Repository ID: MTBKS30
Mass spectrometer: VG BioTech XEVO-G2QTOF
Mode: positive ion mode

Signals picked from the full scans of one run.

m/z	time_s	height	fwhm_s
355.103	203	1.9e3	3
427.172	203	1.8e3	2
353.088	203	1.4e3	2
171.099	203	6.9e2	1
167.143	204	1.9e3	3
449.038	204	7.0e2	1
422.207	204	6.2e2	1
434.274	204	9.2e2	3
608.283	204	1.3e3	1
181.050	204	7.7e2	2
164.042	204	1.9e3	3
449.032	205	6.3e2	2
606.259	205	9.3e2	2
391.040	205	6.4e2	2
608.282	205	8.5e2	1
353.083	206	6.3e2	1
207.064	206	5.7e2	3
607.288	206	6.0e2	2
151.075	206	1.2e3	3
307.098	206	5.9e2	1
528.276	206	9.1e2	2
147.044	206	1.7e3	3
506.169	206	1.1e3	2
240.161	206	7.9e2	1
588.259	206	5.9e2	2
791.194	207	6.3e2	1
151.079	207	5.6e2	1
388.196	207	7.5e2	1
451.162	207	6.2e2	1
791.224	207	5.8e2	1
151.146	207	6.0e2	1
430.222	207	6.6e2	1
792.201	208	7.6e2	2
119.085	208	7.7e2	3
388.206	208	1.3e3	2
95.085	208	8.8e2	2
151.149	208	6.5e2	2
508.172	208	6.2e2	1
791.207	208	1.4e3	3
227.164	208	1.1e3	4
240.161	208	7.5e2	3
441.120	208	6.5e2	1
508.189	208	5.8e2	1
451.158	208	1.0e3	1
440.112	208	6.9e2	2
791.191	208	6.1e2	1
147.117	208	1.0e3	4
123.080	208	9.0e2	2
427.163	208	6.1e2	2
226.153	208	5.8e2	2
369.192	208	1.7e3	3
113.060	208	1.2e3	3
165.127	208	1.1e3	3
400.220	208	6.1e2	1
179.143	209	1.1e3	2
421.144	209	6.1e2	2
191.142	209	9.9e2	2
508.181	209	7.4e2	2
427.170	209	5.6e2	1
753.335	210	8.3e2	1
137.096	210	8.3e2	3
175.151	210	6.4e2	2
233.083	210	1.1e3	2
549.252	210	6.5e2	1
489.287	210	6.4e2	3
163.042	211	8.0e2	1
520.183	211	6.3e2	1
158.961	211	1.2e3	9
148.048	211	8.6e2	2
339.110	211	1.7e3	2
476.192	211	1.2e3	3
422.108	211	1.3e3	3
293.109	211	6.4e2	1
753.328	211	5.9e2	1
359.177	212	1.6e3	1
198.121	212	1.2e3	3
476.180	212	7.2e2	1
476.198	212	9.1e2	2
191.143	212	1.6e3	3
237.188	212	6.7e2	1
387.204	212	5.7e2	2
409.125	212	6.7e2	2
179.107	212	6.5e2	2
608.294	213	8.1e2	2
133.101	213	7.1e2	3
209.156	213	6.6e2	0
421.143	213	5.7e2	1
173.133	213	1.0e3	3
485.104	213	1.9e3	1
293.110	214	6.3e2	2
608.305	214	6.0e2	1
293.102	214	5.8e2	1
421.147	214	1.1e3	1
163.039	214	1.0e3	3
189.127	214	7.8e2	3
469.135	214	9.6e2	2
400.220	215	6.6e2	2
293.100	215	5.6e2	1
241.071	215	5.9e2	2
127.039	215	5.9e2	3
259.087	215	5.7e2	2
121.028	215	5.7e2	3
421.142	215	6.7e2	1
627.168	215	6.0e2	2
465.181	215	5.9e2	1
115.039	215	9.0e2	2
145.050	215	6.6e2	3
464.183	215	1.2e3	1
97.029	216	7.8e2	2
476.194	216	1.7e3	2
520.180	216	9.7e2	1
409.131	216	8.8e2	1
205.087	216	1.0e3	3
265.108	217	1.3e3	2
627.155	217	7.5e2	2
155.107	217	6.4e2	2
476.198	217	1.2e3	1
141.055	217	9.0e2	4
133.101	217	8.4e2	4
191.143	218	1.7e3	4
225.147	218	7.7e2	3
339.108	218	1.0e3	4
409.128	218	9.0e2	1
225.151	218	6.3e2	3
173.132	218	6.0e2	3
195.067	219	5.9e2	3
175.148	219	9.4e2	3
201.164	219	8.6e2	3
219.175	219	5.8e2	3
373.064	220	7.0e2	2
391.076	220	8.3e2	2
307.129	220	7.1e2	2
369.117	220	8.9e2	2
373.071	220	8.1e2	7
381.129	220	7.6e2	3
381.134	221	6.6e2	2
235.184	221	6.7e2	1
373.066	221	6.7e2	2
207.138	221	1.2e3	4
369.124	221	8.2e2	1
369.112	221	8.3e2	1
293.104	221	7.3e2	1
435.202	222	7.8e2	2
502.193	222	6.2e2	3
209.151	222	5.7e2	1
462.232	222	8.6e2	3
191.142	223	1.1e3	2
225.150	223	5.9e2	0
455.137	223	1.7e3	1
209.154	223	1.6e3	3
501.175	223	7.9e2	1
519.198	224	6.7e2	1
434.217	224	6.3e2	0
191.142	224	9.5e2	3
391.085	224	7.4e2	1
755.341	224	6.3e2	1
387.206	224	6.4e2	1
191.145	224	1.1e3	1
295.096	224	6.1e2	1
391.079	224	7.5e2	3
448.111	225	1.0e3	0
435.156	225	6.5e2	1
168.065	225	5.8e2	2
414.164	225	8.0e2	4
528.238	225	5.9e2	1
549.256	225	1.2e3	3
689.303	225	1.3e3	1
528.254	225	5.7e2	1
817.826	225	6.0e2	1
215.133	226	6.8e2	1
428.142	226	5.6e2	1
217.071	226	1.1e3	5
209.116	226	6.5e2	3
809.341	226	5.8e2	1
557.250	226	1.8e3	1
603.267	226	1.2e3	2
359.171	226	1.1e3	1
659.288	226	1.0e3	1
621.243	226	8.4e2	2
843.284	226	8.0e2	2
818.334	226	7.3e2	2
559.185	226	6.6e2	1
414.170	226	6.4e2	1
223.060	226	1.8e3	3
396.195	226	1.4e3	2
260.087	226	1.1e3	1
827.328	226	1.1e3	3
1408.109	226	6.1e2	3
800.361	226	6.0e2	2
806.401	226	1.4e3	2
1013.928	226	1.3e3	3
808.852	226	1.1e3	2
289.162	226	1.1e3	1
199.060	226	6.8e2	1
417.168	226	1.7e3	2
245.137	226	1.3e3	3
260.085	226	1.0e3	2
619.745	226	1.8e3	3
266.096	226	1.5e3	2
391.122	226	1.4e3	2
